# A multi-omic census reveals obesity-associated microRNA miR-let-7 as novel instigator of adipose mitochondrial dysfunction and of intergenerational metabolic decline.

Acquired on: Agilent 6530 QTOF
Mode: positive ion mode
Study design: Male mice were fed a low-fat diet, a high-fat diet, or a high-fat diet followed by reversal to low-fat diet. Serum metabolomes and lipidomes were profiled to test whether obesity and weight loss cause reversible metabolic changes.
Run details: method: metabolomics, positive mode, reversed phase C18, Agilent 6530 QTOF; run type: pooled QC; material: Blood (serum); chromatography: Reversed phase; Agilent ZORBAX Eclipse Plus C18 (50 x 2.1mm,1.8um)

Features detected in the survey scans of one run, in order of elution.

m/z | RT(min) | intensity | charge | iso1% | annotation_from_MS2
676.3293 | 5.29 | 1.0e5 | 1 | 32 |
720.3557 | 5.29 | 8.3e4 | - | - |
227.1285 | 5.41 | 3.8e5 | - | - |
165.0905 | 5.41 | 2.1e4 | 1 | 12 |
288.1817 | 5.47 | 5.5e5 | - | - |
271.1550 | 5.47 | 4.8e5 | - | - |
332.2078 | 5.51 | 6.7e5 | - | - |
381.1894 | 5.51 | 5.6e5 | - | - |
77.0393 | 5.51 | 7.8e3 | - | - |
209.1169 | 5.51 | 6.7e3 | - | - |
89.0603 | 5.51 | 4.2e3 | - | - |
147.0787 | 5.51 | 2.7e3 | - | - |
425.2145 | 5.55 | 3.1e5 | - | - |
573.2669 | 5.59 | 8.8e3 | - | - |
529.2390 | 5.59 | 7.6e3 | - | - |
277.1441 | 5.59 | 2.3e3 | - | - |
191.1037 | 5.63 | 6.7e3 | - | - |
169.1216 | 5.63 | 4.7e3 | - | - |
130.0485 | 5.63 | 2.9e3 | - | - |
118.0864 | 5.71 | 3.2e3 | - | - |
89.5074 | 5.75 | 5.4e3 | - | - |
182.9838 | 5.75 | 5.0e3 | - | - |
125.9865 | 5.77 | 3.5e3 | - | - |
141.9584 | 5.78 | 7.5e3 | 1 | 9 |
200.2373 | 5.78 | 7.1e3 | 1 | 18 |
223.1691 | 5.79 | 2.8e3 | - | - |
244.2627 | 5.79 | 2.6e3 | - | - |
345.2733 | 5.79 | 2.5e3 | - | - |
263.1271 | 5.79 | 2.4e3 | - | - |
420.3124 | 5.80 | 2.1e3 | - | - |
228.1598 | 5.81 | 3.3e3 | - | - |
213.1472 | 5.81 | 2.2e3 | - | - |
256.2632 | 5.81 | 2.3e3 | - | - |
276.1600 | 5.82 | 5.8e3 | - | - |
304.2847 | 5.82 | 4.1e3 | - | - |
327.0984 | 5.82 | 2.7e3 | - | - |
249.1134 | 5.82 | 2.5e3 | - | - |
136.0511 | 5.82 | 2.5e3 | - | - |
140.0682 | 5.82 | 4.9e3 | - | - |
106.0858 | 5.82 | 2.5e3 | - | - |
342.3361 | 5.82 | 2.5e3 | - | - |
272.2587 | 5.83 | 8.3e3 | 1 | 22 |
214.2526 | 5.83 | 6.9e3 | 1 | 18 |
391.2834 | 5.83 | 6.4e3 | 1 | 28 |
389.2677 | 5.83 | 2.3e3 | - | - |
299.1118 | 5.84 | 3.6e3 | - | - |
320.1917 | 5.84 | 2.3e3 | - | - |
288.2827 | 5.84 | 2.1e3 | - | - |
365.2775 | 5.84 | 3.1e4 | - | - |
343.2949 | 5.84 | 3.1e4 | 1 | 25 |
242.2835 | 5.84 | 2.7e3 | - | - |
366.1687 | 5.84 | 2.4e3 | - | - |
471.1786 | 5.84 | 2.1e3 | - | - |
81.5212 | 5.85 | 2.1e3 | - | - |
228.2689 | 5.89 | 8.8e4 | 1 | 16 |
352.2241 | 5.89 | 9.5e3 | - | - |
451.1964 | 5.89 | 3.9e3 | 1 | 23 |
515.2042 | 5.90 | 3.5e3 | - | - |
537.1890 | 5.90 | 2.2e3 | - | - |
575.1418 | 5.90 | 2.1e3 | - | - |
213.1472 | 5.94 | 3.6e3 | - | - |
302.1397 | 5.96 | 3.9e3 | - | - |
581.2132 | 5.96 | 3.8e3 | - | - |
339.1788 | 5.96 | 3.7e3 | - | - |
619.1679 | 5.98 | 4.3e3 | - | - |
647.2201 | 6.01 | 2.3e4 | 1 | 34 |
250.1775 | 6.01 | 1.6e4 | - | - |
228.1951 | 6.01 | 1.5e4 | - | - |
625.2407 | 6.01 | 3.9e3 | - | - |
691.2474 | 6.05 | 1.2e4 | - | - |
272.2545 | 6.05 | 4.5e3 | - | - |
223.1698 | 6.05 | 2.0e3 | - | - |
524.3691 | 6.05 | 1.9e3 | - | - |
227.1259 | 6.09 | 3.7e4 | 1 | 12 |
205.1437 | 6.09 | 1.5e4 | - | - |
87.0446 | 6.09 | 5.6e3 | - | - |
222.1697 | 6.09 | 4.2e3 | - | - |
256.2998 | 6.16 | 1.3e5 | 1 | 19 |
158.1534 | 6.19 | 5.7e4 | - | - |
340.3575 | 6.23 | 1.8e4 | 1 | 27 |
342.3712 | 6.23 | 8.3e3 | 1 | 22 |
479.2262 | 6.23 | 5.6e3 | 1 | 34 |
495.2026 | 6.23 | 2.8e3 | 1 | 31 |
279.1573 | 6.26 | 4.4e3 | - | - |
195.1717 | 6.26 | 3.5e3 | - | - |
298.3467 | 6.31 | 1.8e4 | 1 | 25 |
249.2056 | 6.31 | 9.9e3 | - | - |
309.1314 | 6.31 | 8.0e3 | - | - |
277.1449 | 6.31 | 3.8e3 | - | - |
304.1773 | 6.31 | 3.8e3 | - | - |
393.3047 | 6.31 | 3.1e3 | - | - |
172.1676 | 6.31 | 2.1e3 | - | - |
367.2064 | 6.35 | 3.8e3 | - | - |
380.2548 | 6.36 | 2.8e4 | - | - |
261.1484 | 6.36 | 1.4e4 | - | - |
423.2333 | 6.36 | 1.2e4 | 1 | 33 |
114.0670 | 6.36 | 4.4e3 | - | - |
439.2061 | 6.36 | 4.0e3 | - | - |
223.9890 | 6.36 | 2.2e3 | - | - |
418.2782 | 6.36 | 2.1e3 | - | - |
402.3554 | 6.36 | 5.2e3 | - | - |
487.1682 | 6.36 | 3.4e3 | 1 | 29 |
269.1766 | 6.36 | 3.0e3 | - | - |
177.0546 | 6.40 | 1.9e4 | - | - |
223.0972 | 6.40 | 1.3e4 | - | - |
332.3303 | 6.40 | 1.1e4 | - | - |
452.2043 | 6.40 | 3.1e3 | - | - |
227.1986 | 6.40 | 2.6e3 | - | - |
482.3700 | 6.40 | 2.2e3 | - | - |
137.1311 | 6.40 | 2.1e3 | - | - |
468.3090 | 6.42 | 4.9e3 | - | - |
399.1995 | 6.42 | 2.5e3 | - | - |
243.1362 | 6.42 | 2.0e3 | - | - |
382.2718 | 6.46 | 6.8e3 | - | - |
326.3785 | 6.50 | 4.2e5 | 1 | 24 |
518.3207 | 6.50 | 1.9e3 | - | - |
305.1710 | 6.54 | 3.9e3 | - | - |
486.1969 | 6.54 | 2.8e3 | - | - |
309.1371 | 6.54 | 2.0e3 | - | - |
430.3888 | 6.57 | 1.6e4 | 1 | 27 |
494.3235 | 6.57 | 1.6e4 | 1 | 35 |
209.1899 | 6.57 | 6.3e3 | - | - |
516.3060 | 6.57 | 4.9e3 | 1 | 35 |
485.1897 | 6.64 | 3.2e4 | 1 | 27 |
337.2344 | 6.64 | 2.7e4 | - | - |
480.2343 | 6.64 | 1.9e4 | 1 | 26 |
191.1796 | 6.64 | 6.7e3 | 1 | 20 |
333.2038 | 6.64 | 2.8e3 | 1 | 24 |
501.1627 | 6.65 | 1.5e4 | 1 | 25 |
297.2414 | 6.65 | 3.3e3 | 1 | 28 |
351.2111 | 6.65 | 2.4e3 | - | - |
381.2611 | 6.69 | 4.8e3 | - | - |
104.1071 | 6.73 | 4.7e4 | 1 | 7 |
307.1880 | 6.73 | 2.6e4 | - | - |
302.2329 | 6.73 | 1.1e4 | - | - |
545.3425 | 6.73 | 9.2e3 | - | - |
566.3209 | 6.73 | 8.7e3 | - | - |
1034.7460 | 6.73 | 3.2e3 | - | - |
395.2557 | 6.73 | 3.1e3 | - | - |
520.3397 | 6.77 | 5.6e4 | - | - | LPC 18:2, C26H50NO7P [M+H]+
542.3225 | 6.77 | 1.8e4 | 1 | 31 |
458.2768 | 6.81 | 2.3e3 | - | - |
804.4846 | 6.87 | 2.4e3 | 1 | 46 |
101.0751 | 6.90 | 1.1e4 | - | - |
327.0792 | 6.90 | 6.3e3 | - | - |
393.2472 | 6.90 | 4.6e3 | - | - |
263.0769 | 6.91 | 2.2e3 | - | - |
321.2165 | 6.91 | 1.9e3 | - | - |
60.0455 | 6.93 | 6.2e3 | - | - |
454.2948 | 6.93 | 2.9e3 | - | - |
455.3052 | 6.93 | 2.2e3 | 1 | 44 |
458.2755 | 6.94 | 1.9e3 | - | - |
319.2245 | 6.94 | 3.0e3 | - | - |
124.0866 | 6.94 | 2.2e3 | - | - |
452.5197 | 6.95 | 3.0e3 | - | - |
267.1725 | 6.97 | 3.7e5 | 1 | 13 |
289.1542 | 6.97 | 9.5e4 | - | - |
98.9844 | 6.97 | 7.2e4 | - | - |
211.1094 | 6.97 | 7.2e4 | - | - |
368.4243 | 6.97 | 3.4e4 | 1 | 25 |
155.0465 | 6.97 | 3.0e4 | - | - |
59.0610 | 6.97 | 3.6e3 | - | - |
546.3557 | 6.97 | 3.0e3 | 1 | 41 |
243.1346 | 7.01 | 5.7e3 | - | - |
90.5076 | 7.01 | 3.5e3 | - | - |
313.2350 | 7.05 | 9.1e3 | - | - |
357.2607 | 7.05 | 6.4e3 | 1 | 22 |
308.2790 | 7.05 | 5.9e3 | - | - |
496.3395 | 7.09 | 9.2e4 | 1 | 28 |
518.3214 | 7.09 | 4.0e4 | 1 | 28 | LPC 16:0, C24H50NO7P [M+Na]+
534.2975 | 7.09 | 2.6e3 | - | - |
104.1072 | 7.10 | 5.1e4 | 1 | 6 |
586.3088 | 7.10 | 4.9e3 | 1 | 36 |
340.3601 | 7.10 | 3.3e3 | - | - |
261.1312 | 7.11 | 2.1e3 | - | - |
365.1366 | 7.12 | 5.1e3 | 1 | 26 |
335.2203 | 7.12 | 9.8e3 | 1 | 19 |
330.2627 | 7.12 | 4.6e3 | - | - |
114.0682 | 7.12 | 3.5e3 | - | - |
920.5662 | 7.15 | 2.2e3 | 1 | 61 |
396.3329 | 7.20 | 4.8e3 | - | - |
440.3571 | 7.20 | 4.7e3 | - | - |
484.3835 | 7.20 | 3.0e3 | - | - |
383.2050 | 7.21 | 2.8e5 | 1 | 21 |
361.2229 | 7.21 | 8.7e4 | - | - | C18H33O7+
378.2493 | 7.21 | 3.6e4 | - | - |
259.1548 | 7.21 | 7.3e3 | - | - |
743.4225 | 7.21 | 7.1e3 | - | - |
406.2794 | 7.21 | 6.4e3 | - | - |
401.2870 | 7.21 | 4.7e3 | - | - |
352.3145 | 7.21 | 4.1e3 | - | - |
417.2975 | 7.21 | 2.8e3 | - | - |
144.9821 | 7.24 | 1.4e5 | 1 | 5 |
103.9557 | 7.24 | 3.8e4 | - | - |
105.9539 | 7.24 | 1.7e4 | - | - |
279.1588 | 7.24 | 1.7e4 | - | - |
184.9855 | 7.24 | 8.9e3 | - | - |
186.9813 | 7.24 | 4.4e3 | - | - |
143.9592 | 7.24 | 3.9e3 | - | - |
122.0926 | 7.24 | 3.6e3 | - | - |
